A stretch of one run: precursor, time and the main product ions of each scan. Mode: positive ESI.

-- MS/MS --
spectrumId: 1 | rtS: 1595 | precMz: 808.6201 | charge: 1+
mass/charge RelativeIntensity
86.097 104
147.017 168
184.029 999
603.617 132
625.588 351
749.557 183

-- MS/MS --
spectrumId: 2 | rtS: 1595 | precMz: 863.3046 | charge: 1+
mass/charge RelativeIntensity
86.058 168
95.001 62
123.033 70
184.105 384
185.129 141
265.078 69
286.138 221
287.789 87
288.131 270
288.911 55
314.102 34
478.726 42
480.348 40
504.391 34
505.427 97
597.607 62
605.241 49
605.660 999
682.461 37
743.126 33
780.619 61
848.408 330

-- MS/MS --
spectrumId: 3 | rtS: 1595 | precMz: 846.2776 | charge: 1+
mass/charge RelativeIntensity
86.096 56
162.952 38
184.131 310
185.051 27
286.279 346
287.345 999
288.319 857
665.479 34
789.535 59

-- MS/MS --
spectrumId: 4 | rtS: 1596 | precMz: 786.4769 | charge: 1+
mass/charge RelativeIntensity
183.931 999
478.390 30
496.437 66
522.476 21
530.509 28
603.589 37

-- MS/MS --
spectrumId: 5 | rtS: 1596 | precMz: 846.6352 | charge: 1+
mass/charge RelativeIntensity
85.982 94
124.993 26
162.879 48
184.054 999
185.082 63
286.329 141
287.296 372
288.313 305
597.626 22
665.160 22
665.602 98
789.583 118

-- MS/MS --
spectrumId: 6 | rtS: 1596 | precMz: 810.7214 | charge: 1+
mass/charge RelativeIntensity
104.898 69
106.047 25
126.071 107
183.929 999
506.463 29
524.430 64
526.405 31
627.542 35

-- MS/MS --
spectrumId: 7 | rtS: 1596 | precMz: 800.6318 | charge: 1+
mass/charge RelativeIntensity
86.098 63
184.068 999
185.069 193
186.020 144
198.133 82

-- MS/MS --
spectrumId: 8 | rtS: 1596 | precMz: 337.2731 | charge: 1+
mass/charge RelativeIntensity
54.949 259
56.976 659
66.993 338
68.980 999
71.066 457
81.071 668
83.100 987
95.059 849
97.092 985
100.099 256
101.037 227
109.113 489
111.096 768
114.087 262
121.094 336
123.109 276
125.152 361
135.092 436
149.076 366
163.054 231
303.378 489
321.356 537

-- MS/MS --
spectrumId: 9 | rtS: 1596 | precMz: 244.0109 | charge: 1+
mass/charge RelativeIntensity
54.898 811
73.002 303
83.056 999
111.997 44
114.077 30
157.968 30
159.968 134
162.003 29
184.054 21
188.032 50
215.998 59
226.216 24

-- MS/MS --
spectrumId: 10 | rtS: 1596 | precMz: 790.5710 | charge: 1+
mass/charge RelativeIntensity
86.097 98
87.106 30
104.088 22
125.012 23
146.915 53
162.950 37
184.071 999
185.094 387
186.077 365
187.127 56
188.030 23
314.275 37
570.645 21
586.552 25
608.622 68
650.668 42
685.512 31
732.418 203
732.753 120

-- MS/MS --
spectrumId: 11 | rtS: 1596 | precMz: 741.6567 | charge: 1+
mass/charge RelativeIntensity
83.104 26
184.091 999
185.073 287
186.079 203
263.248 31
313.316 79
314.255 166
410.764 38
452.679 22
453.052 28
467.428 34
467.757 36
494.708 21
509.868 69
536.752 67
557.647 28
558.606 35
569.629 31
577.335 21
600.506 345
618.875 104
724.391 43

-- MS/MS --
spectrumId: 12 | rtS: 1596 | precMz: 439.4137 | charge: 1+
mass/charge RelativeIntensity
57.011 79
67.032 25
85.005 25
113.072 31
327.117 402
328.083 815
340.306 31
383.148 192
384.138 999

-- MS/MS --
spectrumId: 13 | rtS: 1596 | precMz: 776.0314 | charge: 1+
mass/charge RelativeIntensity
142.006 275
183.989 290
358.781 328
387.057 304
401.840 303
428.675 523
470.707 365
471.011 552
485.875 398
511.870 402
512.739 716
513.052 717
517.035 578
517.796 302
544.818 890
565.923 298
580.866 829
581.217 275
593.864 437
608.016 563
717.697 323
718.049 999

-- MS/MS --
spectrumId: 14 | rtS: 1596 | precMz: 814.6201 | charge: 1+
mass/charge RelativeIntensity
184.075 999
185.051 284
186.056 164

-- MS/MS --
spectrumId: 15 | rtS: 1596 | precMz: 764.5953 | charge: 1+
mass/charge RelativeIntensity
85.079 39
86.103 59
101.878 22
184.086 999
185.067 451
186.096 474
187.091 98
287.252 42
495.314 60
551.321 53
607.423 61
623.551 68
663.477 53
705.532 43

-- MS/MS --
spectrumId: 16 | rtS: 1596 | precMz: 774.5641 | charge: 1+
mass/charge RelativeIntensity
86.092 63
125.066 23
147.003 77
184.146 999
185.032 209
186.034 106
198.035 26
314.350 76
385.230 67
390.228 38
591.490 41
650.518 183

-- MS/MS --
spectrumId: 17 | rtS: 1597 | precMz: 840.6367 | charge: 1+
mass/charge RelativeIntensity
86.055 54
125.016 34
184.105 999
185.063 248
186.105 123

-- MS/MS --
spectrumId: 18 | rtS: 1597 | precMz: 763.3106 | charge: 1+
mass/charge RelativeIntensity
86.119 49
183.999 999
185.070 394
186.073 289
187.058 41
286.259 46

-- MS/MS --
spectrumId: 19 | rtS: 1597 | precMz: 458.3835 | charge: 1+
mass/charge RelativeIntensity
56.921 82
66.953 123
70.958 190
113.133 107
114.071 79
121.142 144
127.140 999
133.035 174
143.022 169
152.972 208
181.054 817
185.181 127
198.966 116
202.826 95
203.227 303
295.008 74
308.280 519
308.762 59
315.106 292
385.189 85
402.231 200
440.381 77

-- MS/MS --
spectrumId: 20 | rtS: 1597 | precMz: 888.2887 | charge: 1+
mass/charge RelativeIntensity
81.027 442
83.046 380
85.012 408
85.986 145
95.024 728
97.126 413
109.033 358
111.105 254
123.152 247
137.158 177
184.108 999
242.099 125
249.242 122
267.253 443
282.929 128
284.301 96
285.869 85
328.298 427
504.379 171
530.395 138
621.782 86
622.130 122

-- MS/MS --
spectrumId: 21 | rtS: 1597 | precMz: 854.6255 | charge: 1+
mass/charge RelativeIntensity
86.077 242
104.137 119
162.031 67
184.037 999
184.935 90
185.941 83
266.810 65
284.170 86
305.686 150
356.177 77
419.153 77
478.235 87
482.444 82
488.066 103
492.294 65
563.315 82
571.366 65
576.723 112
720.465 72
735.407 76
835.143 74
844.006 67

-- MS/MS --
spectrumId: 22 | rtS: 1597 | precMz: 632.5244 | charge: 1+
mass/charge RelativeIntensity
66.908 186
69.055 100
71.072 142
81.067 413
82.097 76
82.951 211
85.070 144
95.108 558
97.064 203
105.120 84
109.023 254
111.067 99
123.109 248
135.034 86
149.050 90
150.988 68
175.146 75
201.064 77
267.222 119
291.214 82
313.337 999
359.258 105

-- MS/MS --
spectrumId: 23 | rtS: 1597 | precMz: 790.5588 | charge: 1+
mass/charge RelativeIntensity
124.998 22
147.031 25
184.062 999
184.999 433
186.114 374
187.119 75
607.550 52
731.526 90

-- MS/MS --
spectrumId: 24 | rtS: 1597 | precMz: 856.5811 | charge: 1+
mass/charge RelativeIntensity
104.004 60
146.909 174
184.021 665
185.093 80
186.091 21
284.247 32
314.356 38
511.435 37
513.088 43
651.546 115
673.541 999
674.128 36
797.664 213
810.593 22

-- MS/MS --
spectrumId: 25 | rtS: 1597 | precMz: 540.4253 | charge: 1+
mass/charge RelativeIntensity
123.114 198
133.157 71
184.077 48
252.159 69
253.124 108
264.276 571
264.888 48
265.241 891
266.230 464
282.260 61
283.026 86
284.207 51
300.190 45
300.936 64
302.103 44
340.329 999
366.275 55
406.369 48
487.363 46
504.482 89
522.617 274
540.418 823

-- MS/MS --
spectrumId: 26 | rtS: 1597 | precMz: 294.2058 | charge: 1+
mass/charge RelativeIntensity
57.043 261
59.087 31
101.071 78
102.099 32
111.895 29
122.962 90
132.906 28
149.082 26
150.183 26
156.981 106
161.050 483
164.160 36
165.056 174
171.109 83
175.061 58
179.061 60
203.161 329
219.877 28
221.169 999
238.238 69
276.243 32
277.194 51

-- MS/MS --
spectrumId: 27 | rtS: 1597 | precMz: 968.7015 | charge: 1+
mass/charge RelativeIntensity
86.032 46
104.092 124
124.943 36
184.057 999
262.263 150
263.215 55
626.613 26
627.752 46
786.615 148

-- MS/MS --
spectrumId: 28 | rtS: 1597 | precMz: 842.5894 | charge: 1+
mass/charge RelativeIntensity
86.109 90
104.008 45
111.032 21
124.842 24
134.952 20
146.990 33
183.953 999
184.988 83
321.845 39
337.807 37
365.211 20
505.390 27
507.131 26
570.566 28
592.425 58
642.422 35
660.653 109
716.557 28
784.595 204

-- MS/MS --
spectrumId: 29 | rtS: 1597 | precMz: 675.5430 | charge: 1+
mass/charge RelativeIntensity
86.118 36
184.135 999
185.133 142
283.196 131
384.810 31
510.912 39
525.693 27
535.596 33
552.887 30

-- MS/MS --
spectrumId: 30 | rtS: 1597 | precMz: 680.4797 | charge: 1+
mass/charge RelativeIntensity
264.280 36
440.321 37
441.249 39
495.274 52
496.295 401
497.317 539
551.342 48
552.373 409
553.414 873
608.441 228
609.461 999
665.538 562

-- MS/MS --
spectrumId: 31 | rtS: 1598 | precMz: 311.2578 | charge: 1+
mass/charge RelativeIntensity
54.966 89
56.951 199
67.013 65
69.012 250
73.002 137
81.037 124
83.112 172
85.070 41
91.115 227
92.947 44
97.094 162
107.055 44
111.083 52
121.111 115
123.090 40
135.119 72
149.087 40
221.082 752
225.043 331
227.002 61
239.043 999
255.159 40

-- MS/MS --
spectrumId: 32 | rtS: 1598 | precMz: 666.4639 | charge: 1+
mass/charge RelativeIntensity
440.205 94
441.188 162
442.228 118
495.323 42
496.348 310
497.350 902
498.328 899
552.404 117
553.366 606
554.383 999
609.396 205
610.023 25
610.454 631

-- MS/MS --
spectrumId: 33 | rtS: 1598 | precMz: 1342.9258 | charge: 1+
mass/charge RelativeIntensity
382.974 23
439.307 74
495.317 737
550.882 25
551.362 997
607.465 999
663.497 670

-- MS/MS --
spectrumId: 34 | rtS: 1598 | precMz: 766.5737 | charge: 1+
mass/charge RelativeIntensity
85.011 60
102.135 999
103.109 143
184.065 296
185.075 56
186.005 80
186.943 30
495.300 59
496.300 46
551.399 38
552.364 126
607.381 43
608.365 99
664.432 76
706.496 27

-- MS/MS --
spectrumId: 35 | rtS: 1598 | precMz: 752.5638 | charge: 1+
mass/charge RelativeIntensity
183.984 999
482.384 24
570.623 73
694.583 44

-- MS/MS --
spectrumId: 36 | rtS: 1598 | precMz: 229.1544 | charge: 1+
mass/charge RelativeIntensity
54.987 163
56.976 69
67.021 44
69.050 238
71.022 44
73.001 48
82.984 83
88.018 105
97.036 77
100.023 999
101.051 36
105.006 60
108.043 105
111.136 35
114.057 160
114.981 99
131.030 33
150.988 97
158.985 37
169.081 53
173.080 68
211.066 55

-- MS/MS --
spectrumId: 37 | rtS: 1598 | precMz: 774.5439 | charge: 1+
mass/charge RelativeIntensity
86.045 46
146.914 56
184.026 999
185.076 140
186.136 56
198.063 28
314.351 193
385.321 49
390.268 28
591.566 40
650.624 140

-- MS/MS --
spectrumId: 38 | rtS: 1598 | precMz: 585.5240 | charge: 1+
mass/charge RelativeIntensity
67.064 434
68.969 510
71.008 372
78.998 283
81.052 939
83.088 308
91.125 226
93.023 274
94.971 999
104.990 183
107.061 176
109.100 435
118.986 249
121.055 299
123.076 387
133.091 233
135.123 187
137.050 184
147.085 237
161.003 236
305.343 251
473.344 203

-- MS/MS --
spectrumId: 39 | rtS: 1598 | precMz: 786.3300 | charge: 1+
mass/charge RelativeIntensity
87.909 220
104.881 83
106.105 25
126.020 140
127.165 42
184.033 999
496.407 40
504.366 49
522.413 55
603.614 39

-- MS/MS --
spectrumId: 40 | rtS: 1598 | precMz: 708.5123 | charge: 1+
mass/charge RelativeIntensity
184.096 212
184.968 70
186.041 44
439.214 89
495.325 733
551.386 999
606.995 35
607.471 852
663.486 494
664.056 30

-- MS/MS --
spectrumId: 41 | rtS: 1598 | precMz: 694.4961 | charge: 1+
mass/charge RelativeIntensity
184.093 35
439.210 62
495.349 806
495.966 31
551.323 981
551.931 44
570.607 154
607.505 999
663.519 553

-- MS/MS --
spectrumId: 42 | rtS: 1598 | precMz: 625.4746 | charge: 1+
mass/charge RelativeIntensity
67.046 77
91.054 117
95.080 107
149.016 209
167.015 154
220.991 490
222.056 270
225.088 524
225.972 272
226.919 91
239.033 578
240.050 358
295.148 293
296.002 136
299.061 248
299.972 181
339.235 177
369.101 151
370.065 236
457.333 152
513.391 999
569.452 920

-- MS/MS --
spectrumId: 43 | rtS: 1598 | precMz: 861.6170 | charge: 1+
mass/charge RelativeIntensity
86.979 104
125.036 40
146.949 74
183.775 32
184.118 999
185.084 56
199.138 24
268.122 42
284.015 40
284.834 55
478.314 20
502.277 33
519.490 30
578.489 108
579.364 205
632.421 24
656.620 45
677.617 26
678.603 387
802.494 55
815.604 24

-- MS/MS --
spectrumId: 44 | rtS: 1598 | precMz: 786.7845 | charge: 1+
mass/charge RelativeIntensity
86.982 395
104.879 59
125.003 28
183.941 999
496.427 37
504.423 52
522.465 66
603.655 43

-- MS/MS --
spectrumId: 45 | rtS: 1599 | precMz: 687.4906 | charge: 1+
mass/charge RelativeIntensity
184.059 25
357.978 6
463.349 9
519.372 83
572.638 11
575.417 127
631.508 171
632.227 11
687.488 999

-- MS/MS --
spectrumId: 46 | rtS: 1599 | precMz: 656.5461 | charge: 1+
mass/charge RelativeIntensity
66.992 100
69.062 55
80.995 106
82.961 45
85.121 46
95.048 169
97.061 43
109.057 102
111.061 72
123.074 71
211.050 38
313.311 42
314.107 39
383.302 236
397.369 362
411.318 450
411.677 163
412.181 38
425.347 137
509.171 54
509.537 999
621.537 61

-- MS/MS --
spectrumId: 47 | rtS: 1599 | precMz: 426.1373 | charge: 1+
mass/charge RelativeIntensity
57.013 137
59.062 57
80.979 65
84.972 115
99.993 119
100.947 293
113.067 56
131.163 57
155.049 64
155.911 68
184.234 61
202.240 217
229.011 999
231.125 77
271.037 666
310.791 58
319.340 76
336.153 56
348.954 131
349.387 57
355.726 705
373.144 65

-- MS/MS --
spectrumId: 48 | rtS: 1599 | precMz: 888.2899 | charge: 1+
mass/charge RelativeIntensity
81.073 258
82.944 128
85.107 169
95.072 290
97.083 273
184.011 999
185.174 114
209.113 68
227.175 70
242.954 85
267.221 84
285.911 82
287.075 128
328.392 101
452.414 103
504.070 80
504.928 102
505.448 198
523.223 102
530.429 87
607.389 98
843.524 174

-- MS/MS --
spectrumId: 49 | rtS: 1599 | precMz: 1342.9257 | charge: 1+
mass/charge RelativeIntensity
327.181 25
383.041 26
439.298 95
440.235 69
495.319 592
496.297 628
497.300 205
551.267 628
551.757 45
552.361 851
552.925 35
553.336 322
553.925 21
607.082 50
607.447 607
608.415 999
609.394 532
663.522 435
664.475 733
665.481 358

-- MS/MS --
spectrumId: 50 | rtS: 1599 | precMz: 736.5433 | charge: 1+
mass/charge RelativeIntensity
184.093 769
185.019 226
186.037 86
314.334 64
439.271 101
495.294 824
551.387 999
607.006 25
607.497 846
663.580 453

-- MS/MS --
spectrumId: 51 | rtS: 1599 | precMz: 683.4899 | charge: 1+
mass/charge RelativeIntensity
440.038 31
441.117 38
496.404 148
497.261 429
498.284 465
552.413 97
553.343 492
554.374 813
608.228 25
608.567 22
609.423 274
610.434 999
665.450 24
665.943 23
666.527 651

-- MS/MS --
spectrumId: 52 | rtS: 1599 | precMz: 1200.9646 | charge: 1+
mass/charge RelativeIntensity
180.819 23
198.187 36
252.132 59
256.194 50
263.279 28
264.260 999
449.254 24
490.394 29
491.112 32
502.720 25
520.499 290
544.135 23
552.308 23
567.340 30
579.442 31

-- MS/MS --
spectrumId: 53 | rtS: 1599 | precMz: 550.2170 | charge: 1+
mass/charge RelativeIntensity
328.115 26
383.209 24
384.172 112
385.179 121
439.300 32
440.278 236
441.279 448
496.335 233
497.328 999

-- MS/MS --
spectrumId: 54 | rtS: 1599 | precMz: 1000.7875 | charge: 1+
mass/charge RelativeIntensity
125.153 91
224.229 80
290.166 66
337.988 79
383.316 58
396.936 100
492.507 108
495.298 448
496.212 659
505.276 59
551.280 501
551.645 82
552.305 863
607.322 544
607.749 133
608.372 999
628.427 66
639.526 58
664.421 133
685.650 62
807.364 59
871.522 99

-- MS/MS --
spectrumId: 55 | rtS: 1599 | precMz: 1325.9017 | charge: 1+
mass/charge RelativeIntensity
327.122 21
383.196 36
439.302 203
440.292 92
495.339 999
496.321 580
551.428 727
552.395 528
607.411 438
608.439 362
663.526 111
664.486 111

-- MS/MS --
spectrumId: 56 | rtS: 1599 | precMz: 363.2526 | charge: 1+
mass/charge RelativeIntensity
57.043 218
148.942 157
251.065 999
307.118 544

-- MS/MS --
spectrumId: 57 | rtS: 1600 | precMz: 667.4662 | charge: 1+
mass/charge RelativeIntensity
184.076 35
385.166 23
386.260 21
440.234 34
441.257 118
442.210 134
443.273 101
496.342 94
497.312 465
498.310 999
499.328 758
553.404 154
554.355 636
555.372 870
610.352 186
611.463 539

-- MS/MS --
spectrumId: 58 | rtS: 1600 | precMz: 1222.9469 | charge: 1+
mass/charge RelativeIntensity
504.437 23
504.737 20
505.213 27
560.510 601
561.585 442
685.506 588
686.436 999

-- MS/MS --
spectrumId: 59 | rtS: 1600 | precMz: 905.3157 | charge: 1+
mass/charge RelativeIntensity
86.027 126
148.948 142
166.942 131
184.129 999
220.983 220
225.052 189
239.040 235
285.051 305
299.016 341
355.035 352
355.382 106
359.101 634
414.760 80
429.109 293
495.361 206
502.324 110
506.365 125
526.138 98
603.475 117
603.827 239
622.336 90
629.834 108

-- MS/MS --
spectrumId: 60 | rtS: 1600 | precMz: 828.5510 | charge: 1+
mass/charge RelativeIntensity
86.069 116
146.972 40
184.018 999
185.069 94
186.067 37
504.359 28
645.479 180
687.350 31
769.634 73

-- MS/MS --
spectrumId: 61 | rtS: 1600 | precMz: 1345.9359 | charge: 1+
mass/charge RelativeIntensity
327.216 35
439.096 50
440.123 67
441.263 48
495.019 35
495.383 412
496.305 625
497.245 485
498.180 107
551.338 457
552.358 999
553.364 632
554.426 149
607.443 367
608.474 856
608.978 34
609.489 894
610.475 241
663.471 247
664.459 565
665.549 672
666.524 262

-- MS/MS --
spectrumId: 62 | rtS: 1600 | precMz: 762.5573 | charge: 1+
mass/charge RelativeIntensity
125.113 25
184.187 999
185.018 363
186.011 154

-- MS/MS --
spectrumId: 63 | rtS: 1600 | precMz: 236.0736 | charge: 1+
mass/charge RelativeIntensity
56.935 931
57.894 188
58.953 114
77.012 130
82.088 108
83.110 51
87.018 63
94.980 336
96.014 84
102.137 140
104.103 128
104.996 131
107.063 60
117.097 52
140.882 612
147.176 73
178.999 208
180.195 596
193.054 54
217.923 59
219.027 999
220.929 67

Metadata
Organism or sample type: Homo sapiens
MS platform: Orbitrap Eclipse
Method: MS/MS in quadrupole linear ion trap
Material: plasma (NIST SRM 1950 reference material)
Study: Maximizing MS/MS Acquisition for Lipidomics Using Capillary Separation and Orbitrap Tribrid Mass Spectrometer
